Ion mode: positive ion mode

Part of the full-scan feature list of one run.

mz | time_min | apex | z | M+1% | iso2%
517.005 | 0.98 | 1.8e2 | 1 | 18 | 31
277.035 | 0.98 | 1.7e2 | - | - | -
242.991 | 0.99 | 3.7e2 | - | - | -
280.944 | 1.01 | 8.0e1 | - | - | -
543.127 | 1.20 | 6.8e1 | - | - | -
543.137 | 1.21 | 6.7e1 | - | - | -
276.123 | 1.23 | 6.9e1 | - | - | -
118.086 | 1.32 | 2.3e2 | - | - | -
484.115 | 1.32 | 2.1e2 | 1 | 21 | -
277.033 | 1.33 | 1.2e2 | - | - | -
146.094 | 1.33 | 9.1e1 | - | - | -
136.064 | 1.33 | 7.1e1 | - | - | -
348.066 | 1.34 | 8.9e2 | - | - | -
185.008 | 1.35 | 1.2e2 | - | - | -
150.059 | 1.44 | 1.3e2 | - | - | -
133.033 | 1.44 | 8.8e1 | - | - | -
242.994 | 1.45 | 8.8e1 | - | - | -
242.990 | 1.50 | 2.2e2 | - | - | -
169.015 | 1.50 | 2.1e2 | - | - | -
438.978 | 1.51 | 2.1e2 | - | - | -
111.008 | 1.51 | 8.2e1 | - | - | -
440.984 | 1.51 | 7.9e1 | - | - | -
409.016 | 1.51 | 6.8e1 | - | - | -
393.984 | 1.52 | 3.3e2 | - | - | -
129.017 | 1.52 | 2.7e2 | - | - | -
437.972 | 1.52 | 2.6e2 | - | - | -
139.002 | 1.52 | 2.5e2 | - | - | -
230.989 | 1.52 | 8.5e1 | - | - | -
157.013 | 1.52 | 7.8e1 | - | - | -
215.018 | 1.52 | 7.2e1 | - | - | -
337.089 | 1.54 | 1.7e2 | 2 | 31 | -
165.052 | 1.81 | 4.9e2 | - | - | -
123.042 | 1.81 | 4.7e2 | 1 | 10 | -
643.167 | 1.82 | 3.1e2 | 1 | 36 | 17
514.127 | 1.82 | 1.3e2 | - | - | -
330.061 | 1.82 | 1.2e2 | - | - | -
130.049 | 1.83 | 7.9e1 | - | - | -
322.084 | 1.84 | 3.1e2 | 2 | 39 | -
332.136 | 1.84 | 2.7e2 | - | - | -
229.154 | 1.84 | 7.2e1 | - | - | -
229.158 | 1.85 | 7.6e1 | - | - | -
182.077 | 1.89 | 6.4e2 | - | - | -
613.155 | 1.89 | 4.6e2 | 1 | 29 | 18
136.074 | 1.89 | 2.7e2 | - | - | -
308.082 | 1.89 | 1.1e2 | - | - | -
183.087 | 1.89 | 1.0e2 | - | - | -
101.023 | 1.89 | 9.8e1 | - | - | -
147.044 | 1.89 | 9.7e1 | - | - | -
307.077 | 1.89 | 4.1e2 | 2 | 31 | -
484.117 | 1.89 | 1.4e2 | - | - | -
346.054 | 1.89 | 1.2e2 | - | - | -
348.070 | 1.96 | 2.5e2 | - | - | -
269.109 | 1.99 | 4.1e2 | 1 | 16 | -
136.061 | 1.99 | 3.8e2 | 1 | 10 | -
132.095 | 2.05 | 6.3e2 | - | - | -
133.109 | 2.05 | 8.2e1 | 1 | 5 | -
152.059 | 2.06 | 8.7e1 | - | - | -
334.160 | 2.11 | 1.1e2 | - | - | -
346.112 | 2.12 | 1.2e2 | - | - | -
229.155 | 2.17 | 1.3e2 | - | - | -
261.145 | 2.19 | 1.0e2 | - | - | -
160.075 | 2.27 | 8.6e1 | - | - | -
203.140 | 2.27 | 7.8e1 | - | - | -
538.130 | 2.32 | 7.6e1 | - | - | -
189.126 | 2.33 | 6.8e1 | - | - | -
217.158 | 2.40 | 8.3e1 | - | - | -
247.129 | 2.47 | 1.1e2 | - | - | -
167.092 | 2.55 | 2.0e2 | - | - | -
121.085 | 2.55 | 2.0e2 | - | - | -
131.050 | 2.56 | 9.4e1 | 1 | 17 | -
369.997 | 2.66 | 7.8e1 | - | - | -
281.150 | 2.68 | 1.7e2 | - | - | -
220.117 | 2.71 | 4.5e2 | 1 | 14 | -
219.134 | 2.74 | 2.4e2 | - | - | -
158.963 | 2.76 | 6.9e1 | - | - | -
219.051 | 2.86 | 1.8e2 | - | - | -
203.140 | 2.86 | 1.6e2 | - | - | -
233.152 | 2.86 | 1.4e2 | - | - | -
158.964 | 2.88 | 7.3e1 | - | - | -
474.170 | 2.93 | 7.1e2 | 1 | 27 | -
243.132 | 2.94 | 9.6e1 | - | - | -
298.096 | 3.04 | 8.4e1 | - | - | -
501.125 | 3.06 | 1.8e2 | - | - | -
231.171 | 3.09 | 1.0e2 | - | - | -
253.120 | 3.10 | 9.1e1 | - | - | -
235.144 | 3.11 | 2.0e2 | - | - | -
229.154 | 3.14 | 9.0e1 | - | - | -
448.190 | 3.15 | 8.8e2 | 1 | 25 | -
146.061 | 3.20 | 6.7e1 | - | - | -
205.094 | 3.21 | 4.2e2 | - | - | -
189.074 | 3.21 | 1.9e2 | - | - | -
307.170 | 3.25 | 1.5e2 | - | - | -
561.240 | 3.26 | 2.1e2 | - | - | -
561.235 | 3.27 | 2.6e2 | - | - | -
359.229 | 3.31 | 1.4e2 | - | - | -
261.146 | 3.34 | 7.0e1 | - | - | -
231.170 | 3.36 | 2.6e2 | - | - | -
757.211 | 3.36 | 7.5e1 | - | - | -
787.224 | 3.47 | 7.4e1 | - | - | -
693.078 | 3.48 | 8.9e1 | 1 | 39 | -
611.157 | 3.52 | 1.5e2 | - | - | -
347.131 | 3.56 | 9.7e1 | - | - | -
1161.287 | 3.61 | 2.3e2 | 1 | 57 | -
613.130 | 3.61 | 1.4e2 | - | - | -
1214.197 | 3.61 | 6.7e1 | 1 | 100 | 47
582.149 | 3.62 | 1.9e3 | 1 | 26 | 5
580.137 | 3.62 | 1.6e2 | - | - | -
563.135 | 3.62 | 1.6e2 | - | - | -
436.175 | 3.63 | 6.7e1 | - | - | -
693.074 | 3.64 | 1.9e2 | - | - | -
177.054 | 3.66 | 1.8e2 | - | - | -
449.110 | 3.67 | 1.3e2 | - | - | -
449.102 | 3.68 | 1.4e2 | - | - | -
401.152 | 3.71 | 7.9e1 | - | - | -
158.962 | 3.74 | 8.5e1 | - | - | -
595.162 | 3.79 | 3.3e2 | 1 | 31 | -
265.154 | 3.79 | 1.3e2 | - | - | -
680.058 | 3.81 | 7.2e1 | - | - | -
581.125 | 3.81 | 6.2e3 | - | - | -
582.148 | 3.81 | 2.4e3 | - | - | -
580.138 | 3.81 | 2.0e2 | - | - | -
579.130 | 3.81 | 1.0e2 | - | - | -
1742.446 | 3.81 | 8.2e1 | - | - | -
608.103 | 3.81 | 8.1e1 | - | - | -
579.134 | 3.82 | 1.3e2 | - | - | -
1214.205 | 3.82 | 8.8e1 | - | - | -
634.055 | 3.86 | 8.0e1 | - | - | -
583.154 | 3.87 | 5.9e2 | 1 | 19 | -
1161.284 | 3.87 | 3.0e2 | 1 | 59 | 26
563.131 | 3.87 | 2.3e2 | - | - | -
245.184 | 3.87 | 2.3e2 | - | - | -
613.135 | 3.87 | 1.5e2 | 1 | 37 | -
1741.412 | 3.87 | 8.6e1 | - | - | -
1146.291 | 3.89 | 1.1e2 | - | - | -
422.162 | 3.89 | 7.4e1 | - | - | -
566.152 | 3.90 | 2.1e3 | 1 | 25 | -
547.146 | 3.90 | 2.6e2 | - | - | -
723.084 | 3.92 | 1.6e2 | - | - | -
209.155 | 3.92 | 9.0e1 | - | - | -
1221.302 | 3.93 | 2.0e2 | - | - | -
643.143 | 3.93 | 1.7e2 | 1 | 41 | -
612.160 | 3.94 | 3.3e3 | 1 | 23 | 5
449.106 | 3.94 | 3.5e2 | - | - | -
610.147 | 3.94 | 2.5e2 | - | - | -
664.070 | 3.94 | 1.6e2 | - | - | -
665.076 | 3.94 | 1.5e2 | - | - | -
1275.223 | 3.94 | 1.2e2 | 1 | 57 | -
627.153 | 3.94 | 8.1e1 | 1 | 27 | -
609.142 | 3.95 | 1.3e2 | - | - | -
757.214 | 3.97 | 1.1e2 | - | - | -
422.160 | 3.99 | 7.5e1 | 1 | 31 | -
595.160 | 4.01 | 6.0e2 | - | - | -
158.962 | 4.03 | 8.4e1 | - | - | -
652.804 | 4.04 | 1.7e2 | 2 | 58 | -
245.184 | 4.06 | 2.8e2 | - | - | -
595.157 | 4.07 | 7.7e1 | - | - | -
566.152 | 4.08 | 1.9e3 | 1 | 25 | 6
547.143 | 4.08 | 1.9e2 | 1 | 35 | -
727.204 | 4.08 | 2.2e2 | 1 | 47 | -
787.217 | 4.09 | 1.3e2 | 1 | 29 | -
340.071 | 4.10 | 7.0e2 | - | - | -
730.038 | 4.10 | 2.2e2 | 1 | 53 | -
341.083 | 4.10 | 1.8e2 | - | - | -
1068.108 | 4.10 | 1.1e2 | 1 | 78 | -
434.013 | 4.10 | 9.3e1 | - | - | -
677.126 | 4.10 | 7.9e1 | - | - | -
437.994 | 4.11 | 1.2e2 | - | - | -
450.107 | 4.13 | 8.2e2 | 1 | 27 | -
431.095 | 4.13 | 1.2e2 | - | - | -
448.099 | 4.14 | 1.6e2 | - | - | -
566.152 | 4.17 | 3.2e3 | 1 | 22 | 5
1129.294 | 4.17 | 1.8e2 | - | - | -
547.140 | 4.18 | 4.5e2 | 1 | 27 | 8
1693.445 | 4.18 | 1.3e2 | - | - | -
1182.206 | 4.18 | 9.9e1 | 1 | 99 | -
618.069 | 4.18 | 8.0e1 | - | - | -
181.049 | 4.20 | 6.7e1 | - | - | -
757.216 | 4.24 | 7.6e1 | 1 | 24 | -
235.553 | 4.26 | 7.2e1 | - | - | -
596.165 | 4.30 | 4.3e3 | 1 | 23 | 5
433.111 | 4.30 | 5.5e2 | 1 | 27 | 7
1242.232 | 4.30 | 1.8e2 | 1 | 91 | 45
648.075 | 4.30 | 2.2e2 | - | - | -
617.150 | 4.30 | 7.7e1 | - | - | -
649.077 | 4.31 | 1.5e2 | 1 | 39 | 36
636.235 | 4.31 | 7.4e1 | - | - | -
480.219 | 4.35 | 7.0e2 | 1 | 29 | -
158.963 | 4.35 | 7.8e1 | - | - | -
757.189 | 4.39 | 6.3e3 | 1 | 44 | 12
179.071 | 4.39 | 1.6e2 | - | - | -
105.033 | 4.39 | 8.5e1 | - | - | -
565.151 | 4.40 | 3.5e2 | - | - | -
566.162 | 4.40 | 1.0e2 | - | - | -
756.192 | 4.40 | 7.8e1 | - | - | -
787.200 | 4.43 | 5.9e3 | 1 | 34 | 10
626.175 | 4.43 | 4.1e3 | 1 | 23 | 5
482.235 | 4.43 | 4.3e2 | - | - | -
463.120 | 4.43 | 2.8e2 | 1 | 23 | -
679.087 | 4.43 | 1.2e2 | 1 | 35 | -
819.187 | 4.43 | 8.1e1 | - | - | -
1302.251 | 4.44 | 9.6e1 | - | - | -
480.218 | 4.47 | 6.0e2 | 1 | 28 | -
737.398 | 4.49 | 7.2e1 | - | - | -
482.236 | 4.51 | 3.7e2 | 1 | 27 | -
771.212 | 4.52 | 1.1e2 | - | - | -
801.219 | 4.52 | 1.1e2 | - | - | -
715.137 | 4.53 | 8.8e1 | - | - | -
683.139 | 4.54 | 1.2e3 | 1 | 30 | -
653.127 | 4.54 | 1.3e2 | 1 | 35 | -
579.165 | 4.55 | 8.1e1 | 1 | 41 | 20
279.171 | 4.56 | 1.5e2 | - | - | -
433.107 | 4.57 | 7.9e2 | 1 | 25 | -
609.180 | 4.59 | 8.7e1 | - | - | -
757.186 | 4.60 | 1.5e2 | - | - | -
503.187 | 4.66 | 6.7e2 | 1 | 30 | -
339.068 | 4.66 | 3.7e2 | - | - | -
311.126 | 4.66 | 2.3e2 | - | - | -
341.135 | 4.66 | 1.8e2 | - | - | -
669.159 | 4.66 | 1.6e2 | - | - | -
520.193 | 4.66 | 1.1e2 | - | - | -
593.148 | 4.67 | 1.6e2 | 1 | 29 | -
323.129 | 4.67 | 1.6e2 | - | - | -
538.223 | 4.67 | 1.1e2 | - | - | -
757.191 | 4.68 | 5.7e2 | 1 | 40 | -
787.198 | 4.68 | 2.0e2 | 1 | 52 | -
463.119 | 4.73 | 9.3e2 | 1 | 27 | 6
449.105 | 4.74 | 3.8e2 | - | - | -
450.115 | 4.74 | 9.0e1 | - | - | -
655.184 | 4.76 | 1.1e2 | - | - | -
339.073 | 4.77 | 1.9e2 | - | - | -
321.060 | 4.79 | 2.0e2 | - | - | -
577.150 | 4.83 | 8.6e1 | - | - | -
804.889 | 4.85 | 7.1e1 | - | - | -
802.221 | 4.85 | 4.5e3 | 1 | 22 | 6
855.135 | 4.85 | 8.6e1 | - | - | -
741.191 | 4.87 | 7.1e3 | 1 | 34 | 9
1571.416 | 4.87 | 7.8e1 | - | - | -
331.077 | 4.88 | 8.2e2 | - | - | -
493.130 | 4.88 | 8.0e2 | 1 | 22 | 6
332.085 | 4.88 | 1.9e2 | - | - | -
1541.402 | 4.88 | 1.0e2 | - | - | -
772.206 | 4.89 | 5.7e3 | 1 | 23 | 5
1594.326 | 4.89 | 7.1e1 | 1 | 93 | -
825.128 | 4.90 | 1.0e2 | 1 | 54 | 43
824.113 | 4.90 | 8.7e1 | - | - | -
770.183 | 4.90 | 7.4e1 | - | - | -
655.180 | 4.92 | 4.6e2 | 1 | 32 | -
347.078 | 4.92 | 1.4e2 | - | - | -
385.131 | 4.92 | 1.1e2 | - | - | -
301.074 | 4.93 | 7.2e1 | - | - | -
595.159 | 4.95 | 8.9e1 | - | - | -
515.151 | 4.96 | 1.5e2 | - | - | -
347.076 | 5.00 | 8.0e1 | - | - | -
671.186 | 5.01 | 1.2e2 | 1 | 30 | -
595.169 | 5.01 | 7.6e1 | - | - | -
569.312 | 5.03 | 1.2e2 | 2 | 57 | -
639.184 | 5.05 | 1.4e3 | 1 | 33 | 8
609.176 | 5.07 | 1.4e2 | - | - | -
655.190 | 5.07 | 7.7e1 | - | - | -
509.128 | 5.10 | 7.5e1 | - | - | -
113.965 | 5.10 | 6.7e1 | - | - | -
577.148 | 5.11 | 8.3e2 | 1 | 30 | 9
347.076 | 5.11 | 7.9e1 | - | - | -
447.189 | 5.12 | 9.5e1 | - | - | -
625.170 | 5.12 | 6.5e2 | 1 | 28 | -
741.196 | 5.14 | 1.2e3 | - | - | -
743.202 | 5.14 | 1.5e2 | 1 | 22 | -
801.215 | 5.16 | 3.3e2 | 1 | 39 | -
595.156 | 5.16 | 1.0e2 | 1 | 36 | -
771.206 | 5.18 | 1.1e3 | 1 | 42 | 14
639.193 | 5.19 | 8.9e1 | - | - | -
209.151 | 5.23 | 6.7e1 | - | - | -
353.085 | 5.25 | 4.1e2 | 1 | 22 | -
859.187 | 5.26 | 4.9e2 | 1 | 47 | 18
588.077 | 5.29 | 7.9e1 | - | - | -
493.111 | 5.31 | 4.5e3 | - | - | -
494.125 | 5.31 | 1.7e3 | - | - | -
985.252 | 5.31 | 1.6e3 | 1 | 53 | 16
495.140 | 5.31 | 4.2e2 | - | - | -
1038.167 | 5.31 | 1.4e2 | 1 | 71 | 30
331.080 | 5.31 | 1.4e2 | - | - | -
492.127 | 5.32 | 1.5e2 | - | - | -
829.178 | 5.32 | 7.0e1 | - | - | -
463.119 | 5.34 | 4.9e2 | - | - | -
507.113 | 5.34 | 7.9e1 | - | - | -
659.188 | 5.47 | 1.0e2 | - | - | -
831.223 | 5.51 | 4.9e2 | 1 | 40 | -
744.203 | 5.51 | 1.1e2 | - | - | -
493.130 | 5.53 | 6.6e2 | - | - | -
745.196 | 5.53 | 1.8e2 | 1 | 38 | 17
515.154 | 5.54 | 1.1e2 | - | - | -
689.201 | 5.55 | 6.7e2 | 1 | 38 | -
719.212 | 5.55 | 4.3e2 | 1 | 40 | -
801.213 | 5.58 | 8.2e1 | - | - | -
659.192 | 5.65 | 1.9e2 | 1 | 41 | -
719.211 | 5.66 | 1.2e2 | - | - | -
801.217 | 5.68 | 5.0e2 | 1 | 41 | 15
567.167 | 5.71 | 1.3e2 | 1 | 34 | -
689.201 | 5.72 | 7.7e2 | 1 | 35 | 11
579.135 | 5.74 | 7.3e1 | - | - | -
771.209 | 5.76 | 1.1e2 | 1 | 57 | -
411.036 | 5.80 | 4.4e2 | 1 | 23 | 10
331.080 | 5.80 | 8.4e1 | - | - | -
579.129 | 5.83 | 1.6e2 | 1 | 31 | -
557.163 | 5.84 | 9.0e1 | - | - | -
219.103 | 5.85 | 6.7e1 | - | - | -
113.964 | 5.87 | 6.7e1 | - | - | -
699.196 | 6.05 | 1.5e2 | - | - | -
659.194 | 6.09 | 1.2e2 | - | - | -
689.200 | 6.14 | 1.7e2 | 1 | 38 | -
761.221 | 6.43 | 4.4e2 | 1 | 34 | 11
557.162 | 6.44 | 2.2e2 | 1 | 29 | -
796.253 | 6.44 | 8.8e1 | 1 | 59 | -
130.968 | 6.52 | 6.7e1 | - | - | -
158.962 | 6.63 | 1.4e2 | - | - | -
130.967 | 6.93 | 7.0e1 | - | - | -
497.145 | 7.07 | 8.7e1 | - | - | -
332.086 | 7.08 | 1.2e2 | - | - | -
497.139 | 7.08 | 7.3e1 | - | - | -
113.965 | 7.08 | 6.6e1 | 1 | 12 | -
331.077 | 7.13 | 7.1e2 | 1 | 24 | -
352.221 | 7.13 | 7.7e1 | - | - | -
712.214 | 7.14 | 7.2e1 | - | - | -
527.150 | 7.17 | 3.0e2 | 1 | 28 | -
149.132 | 7.17 | 9.0e1 | - | - | -
275.197 | 7.20 | 7.6e2 | - | - | -
383.151 | 7.20 | 1.2e2 | 1 | 29 | 65
681.411 | 7.20 | 9.7e1 | 1 | 42 | -
710.363 | 7.21 | 5.9e2 | 1 | 64 | 25
293.209 | 7.21 | 5.1e2 | - | - | -
351.213 | 7.21 | 3.4e2 | - | - | -
364.132 | 7.21 | 2.1e2 | 1 | 29 | -
276.204 | 7.21 | 2.0e2 | 1 | 13 | -
713.370 | 7.21 | 1.8e2 | 1 | 33 | 48
294.216 | 7.21 | 1.0e2 | - | - | -
266.061 | 7.21 | 8.9e1 | - | - | -
195.137 | 7.22 | 2.1e2 | 1 | 19 | -
497.136 | 7.26 | 6.8e1 | - | - | -
111.018 | 7.32 | 8.4e1 | - | - | -
527.153 | 7.37 | 1.7e2 | - | - | -
149.134 | 7.53 | 7.2e1 | - | - | -
195.138 | 7.54 | 1.6e2 | - | - | -
165.128 | 7.60 | 7.3e1 | - | - | -
718.405 | 7.64 | 6.7e1 | - | - | -
266.058 | 7.65 | 1.0e2 | - | - | -
149.132 | 7.65 | 1.0e2 | - | - | -
307.087 | 7.66 | 8.6e1 | - | - | -
387.168 | 7.66 | 7.2e1 | - | - | -
714.395 | 7.67 | 4.0e2 | 1 | 66 | 27
295.225 | 7.67 | 3.9e2 | 1 | 24 | -
195.136 | 7.67 | 2.8e2 | 1 | 15 | -
353.228 | 7.67 | 2.6e2 | - | - | -
277.215 | 7.67 | 2.5e2 | - | - | -
366.149 | 7.67 | 9.2e1 | 1 | 33 | -
685.444 | 7.67 | 7.0e1 | - | - | -
354.238 | 7.67 | 6.7e1 | - | - | -
717.404 | 7.68 | 1.6e2 | 1 | 41 | 40
385.168 | 7.68 | 1.0e2 | - | - | -
158.960 | 7.76 | 1.0e2 | - | - | -
161.133 | 7.77 | 9.5e1 | - | - | -
179.142 | 7.78 | 1.1e2 | - | - | -
158.962 | 8.01 | 1.4e2 | - | - | -
567.312 | 8.03 | 7.1e1 | - | - | -
549.302 | 8.06 | 1.4e2 | - | - | -
113.965 | 8.24 | 7.3e1 | - | - | -
433.242 | 8.96 | 6.9e1 | - | - | -
418.222 | 9.15 | 1.3e2 | - | - | -
388.183 | 9.23 | 2.0e2 | - | - | -
121.065 | 9.23 | 8.4e1 | - | - | -
409.162 | 9.25 | 1.2e2 | 1 | 29 | -
105.070 | 9.26 | 1.1e2 | - | - | -
418.220 | 9.28 | 1.4e2 | - | - | -
433.238 | 9.28 | 8.8e1 | - | - | -
404.208 | 9.28 | 7.2e1 | - | - | -
474.247 | 9.29 | 7.6e1 | - | - | -
404.205 | 9.30 | 7.8e1 | - | - | -
387.176 | 9.31 | 7.3e2 | - | - | -
432.235 | 9.32 | 2.5e2 | - | - | -
112.015 | 9.96 | 6.9e1 | - | - | -
699.343 | 10.09 | 8.8e1 | 1 | 43 | 31
367.150 | 10.26 | 6.7e1 | - | - | -
520.273 | 10.27 | 7.4e1 | - | - | -
460.266 | 10.33 | 8.0e1 | - | - | -
731.285 | 10.34 | 1.1e2 | - | - | -
261.223 | 10.36 | 9.2e1 | 1 | 26 | -
335.258 | 10.38 | 1.2e2 | - | - | -
261.220 | 10.50 | 9.0e1 | - | - | -
701.348 | 10.52 | 6.6e1 | - | - | -
695.396 | 10.53 | 1.0e2 | - | - | -
731.281 | 10.54 | 1.2e2 | - | - | -
367.147 | 10.54 | 1.1e2 | - | - | -
353.266 | 10.55 | 4.9e2 | 1 | 28 | -
699.351 | 10.57 | 2.9e2 | 1 | 43 | -
694.395 | 10.57 | 2.8e2 | - | - | -
659.360 | 10.57 | 1.5e2 | 1 | 45 | -
335.260 | 10.57 | 1.4e2 | 1 | 22 | -
497.309 | 10.58 | 1.7e2 | - | - | -
730.281 | 10.58 | 1.7e2 | - | - | -
476.274 | 10.69 | 2.6e2 | 1 | 32 | -
520.288 | 10.70 | 1.4e2 | - | - | -
